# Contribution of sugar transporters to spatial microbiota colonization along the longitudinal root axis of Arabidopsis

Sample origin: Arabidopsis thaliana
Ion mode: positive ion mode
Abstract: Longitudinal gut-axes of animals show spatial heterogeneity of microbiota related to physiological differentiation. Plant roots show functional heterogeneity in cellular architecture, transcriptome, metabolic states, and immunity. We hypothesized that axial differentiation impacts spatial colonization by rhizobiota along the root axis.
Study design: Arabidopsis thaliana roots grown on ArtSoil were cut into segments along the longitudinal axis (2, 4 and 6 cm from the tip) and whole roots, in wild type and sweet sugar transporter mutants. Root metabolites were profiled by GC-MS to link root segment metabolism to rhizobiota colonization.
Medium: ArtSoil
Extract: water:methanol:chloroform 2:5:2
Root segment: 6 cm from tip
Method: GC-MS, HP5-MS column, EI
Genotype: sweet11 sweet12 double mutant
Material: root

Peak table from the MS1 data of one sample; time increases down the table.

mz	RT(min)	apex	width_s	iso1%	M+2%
184.1	10.57	3.5e3	2	-	-
352.1	10.57	2.4e3	2	30	22
82.0	10.57	1.6e3	2	-	-
171.0	10.57	1.6e3	2	-	-
224.0	10.58	9.1e3	2	17	7
337.1	10.58	3.4e3	1	31	-
111.0	10.58	2.1e3	2	-	-
70.0	10.58	2.0e3	3	-	-
195.0	10.58	1.5e3	2	-	-
156.0	10.58	1.3e3	2	-	-
282.0	10.58	1.2e3	2	-	-
129.0	10.58	5.5e3	2	-	-
157.0	10.58	4.8e3	2	18	-
83.1	10.58	1.8e3	3	-	-
252.0	10.60	3.7e3	1	-	-
209.0	10.60	2.9e3	2	17	-
141.0	10.60	1.2e3	3	-	-
128.0	10.60	2.2e3	2	-	-
146.0	10.63	2.0e3	2	-	-
187.0	10.63	1.6e3	1	-	-
262.0	10.64	1.9e3	1	-	-
221.0	10.64	1.8e3	2	-	-
188.0	10.64	1.4e3	3	-	-
87.0	10.64	1.2e3	2	-	-
160.0	10.64	1.9e3	3	-	-
365.1	10.64	1.2e3	2	-	-
256.0	10.65	1.5e3	1	-	-
142.0	10.66	2.3e3	2	-	-
144.0	10.66	2.0e3	1	-	-
126.0	10.69	2.3e3	31	-	-
141.0	10.70	1.5e3	2	-	-
255.1	10.72	6.0e3	2	24	24
71.1	10.72	7.6e3	2	-	-
72.1	10.72	5.9e3	2	-	-
229.0	10.78	1.4e3	2	-	-
139.0	10.78	1.4e3	2	-	-
227.0	10.79	1.5e3	2	-	-
254.0	10.79	1.4e3	1	-	-
133.0	10.79	3.3e3	3	-	-
225.0	10.79	2.1e3	1	19	-
243.0	10.79	1.9e3	2	-	-
253.0	10.79	4.3e3	2	-	-
179.0	10.79	2.6e3	2	-	-
283.1	10.82	2.6e3	2	30	19
239.0	10.82	1.2e3	2	-	-
142.0	10.82	4.9e3	2	-	-
206.0	10.82	4.3e3	2	-	-
100.0	10.82	2.4e3	2	-	-
337.0	10.82	2.1e3	2	22	14
352.1	10.82	1.9e3	2	26	12
243.0	10.83	1.8e3	2	-	-
97.0	10.86	1.6e3	3	-	-
131.1	10.87	7.1e3	2	-	-
341.0	10.89	7.7e3	2	38	30
505.1	10.89	3.0e3	2	40	21
503.1	10.89	8.0e3	2	49	-
221.1	10.89	3.9e3	2	27	22
324.9	10.89	2.3e3	2	-	-
384.9	10.89	1.5e3	2	33	28
399.0	10.90	4.6e3	2	38	26
382.9	10.90	1.7e3	2	-	-
271.0	10.90	4.8e3	1	27	13
98.0	10.91	3.4e3	2	-	-
200.0	10.91	1.7e3	2	-	-
99.0	10.91	2.8e3	3	-	-
70.0	10.91	2.4e3	3	-	-
113.1	10.91	2.0e3	3	-	-
71.1	10.92	6.7e3	3	-	-
85.1	10.92	5.9e3	3	-	-
101.0	10.92	5.3e3	2	-	-
117.0	10.92	5.0e3	2	-	-
265.1	10.92	4.9e3	2	-	-
171.0	10.92	3.9e3	2	18	21
266.0	10.92	1.5e3	2	-	-
193.0	10.92	1.3e3	2	-	-
149.0	10.93	8.8e3	3	14	9
191.1	10.93	8.7e3	2	-	-
175.0	10.93	7.1e3	2	19	27
335.1	10.93	6.2e3	2	34	18
307.1	10.93	5.7e3	2	32	14
263.1	10.93	3.8e3	2	-	-
72.1	10.93	3.3e3	3	-	-
143.0	10.93	2.9e3	2	-	-
306.1	10.93	2.9e3	2	-	-
192.0	10.93	2.5e3	2	-	-
319.0	10.93	2.3e3	2	31	25
305.1	10.93	1.8e3	2	-	-
163.0	10.93	1.7e3	2	-	-
264.0	10.93	1.3e3	2	-	-
116.0	10.93	1.2e3	3	-	-
217.0	10.93	5.2e3	2	22	-
135.0	10.93	1.4e3	3	-	-
105.0	10.93	1.3e3	3	-	-
155.0	10.93	1.4e3	3	-	-
84.0	10.95	1.5e3	5	-	-
124.9	10.95	1.2e3	1	-	-
243.1	10.96	2.5e3	2	-	-
129.0	10.96	2.2e3	2	-	-
109.0	10.99	1.5e3	3	-	-
98.0	10.99	1.2e3	4	-	-
97.1	11.00	3.8e3	3	-	-
99.1	11.00	3.6e3	3	-	-
123.0	11.00	2.0e3	3	-	-
66.9	11.00	1.9e3	4	-	-
81.0	11.00	1.2e3	3	-	-
85.1	11.00	1.4e3	2	-	-
85.0	11.01	1.8e3	3	-	-
86.0	11.02	1.9e3	4	-	-
89.0	11.02	1.6e3	2	-	-
200.0	11.02	1.3e3	2	-	-
161.1	11.03	6.7e3	2	18	12
100.0	11.03	6.1e3	2	-	-
128.0	11.03	4.0e3	2	-	-
88.0	11.03	2.9e3	2	-	-
83.0	11.03	1.7e3	2	-	-
201.0	11.03	1.7e3	1	-	-
243.1	11.03	7.2e3	2	22	15
115.1	11.03	6.8e3	2	-	-
103.0	11.03	6.8e3	2	14	-
101.0	11.03	5.0e3	2	-	-
111.0	11.03	3.6e3	2	-	-
146.0	11.03	2.6e3	2	-	-
145.0	11.03	2.2e3	2	-	-
72.0	11.03	2.0e3	2	-	-
172.0	11.03	1.8e3	2	-	-
159.0	11.03	1.5e3	2	-	-
102.0	11.03	1.3e3	2	-	-
141.0	11.03	2.2e3	2	-	-
275.1	11.03	1.5e3	2	-	-
86.9	11.03	1.4e3	3	-	-
143.0	11.04	2.0e3	2	-	-
227.1	11.04	1.6e3	4	-	-
129.0	11.04	2.2e3	3	-	-
222.0	11.06	1.4e3	1	-	-
221.0	11.06	4.5e3	2	-	-
340.9	11.06	2.3e3	2	-	-
355.0	11.06	1.6e3	2	35	-
517.1	11.07	1.2e3	1	49	-
105.0	11.11	1.5e3	3	-	-
96.1	11.11	7.0e3	2	-	-
132.0	11.11	6.3e3	2	-	-
121.1	11.11	4.8e3	2	15	26
115.0	11.11	2.9e3	2	-	-
185.0	11.11	2.7e3	2	-	-
172.0	11.11	2.6e3	2	-	-
81.0	11.11	2.0e3	2	-	-
110.0	11.11	1.9e3	2	-	-
199.0	11.11	1.4e3	2	-	-
114.0	11.11	1.2e3	2	-	-
113.1	11.11	7.2e3	2	-	-
72.1	11.11	5.8e3	2	-	-
173.1	11.11	4.8e3	2	-	-
214.1	11.11	4.8e3	2	-	-
70.0	11.11	4.5e3	2	-	-
95.1	11.11	4.2e3	2	-	-
71.0	11.11	4.0e3	2	-	-
133.0	11.11	3.7e3	3	-	-
126.0	11.11	3.6e3	3	-	-
116.0	11.11	3.5e3	2	-	-
87.1	11.11	3.3e3	2	-	-
61.0	11.11	2.8e3	2	-	-
230.1	11.11	2.7e3	2	-	-
101.0	11.11	2.4e3	2	-	-
146.0	11.11	2.3e3	4	-	-
93.0	11.11	2.0e3	2	-	-
89.0	11.11	1.8e3	3	-	-
228.1	11.11	1.5e3	2	-	-
124.0	11.11	1.4e3	2	-	-
201.1	11.12	5.8e3	2	20	11
103.0	11.12	3.5e3	3	-	-
137.0	11.12	2.9e3	2	-	-
82.1	11.12	2.3e3	2	-	-
171.0	11.12	2.0e3	2	-	-
91.0	11.12	1.7e3	3	-	-
227.1	11.12	1.6e3	2	-	-
169.0	11.12	1.2e3	2	-	-
68.1	11.12	1.2e3	2	-	-
187.0	11.12	1.2e3	2	-	-
67.0	11.12	2.2e3	2	-	-
244.1	11.13	4.4e3	2	-	-
86.0	11.15	1.5e3	2	-	-
102.0	11.15	1.3e3	2	-	-
142.0	11.15	3.6e3	2	-	-
289.1	11.15	1.3e3	1	27	25
268.0	11.15	1.4e3	2	-	-
267.0	11.16	3.0e3	2	-	-
369.1	11.16	2.7e3	2	32	-
349.1	11.16	2.6e3	2	23	-
221.1	11.17	3.4e3	2	-	-
217.1	11.17	2.1e3	2	-	-
205.0	11.17	1.3e3	2	-	-
341.0	11.18	1.9e3	2	25	-
355.0	11.18	1.3e3	2	34	-
114.0	11.20	2.3e3	2	-	-
306.1	11.20	2.3e3	1	-	-
143.0	11.22	2.2e3	2	-	-
128.1	11.22	7.2e3	2	-	-
317.0	11.23	1.6e3	1	28	-
293.0	11.23	1.8e3	2	29	20
348.1	11.23	1.7e3	1	-	-
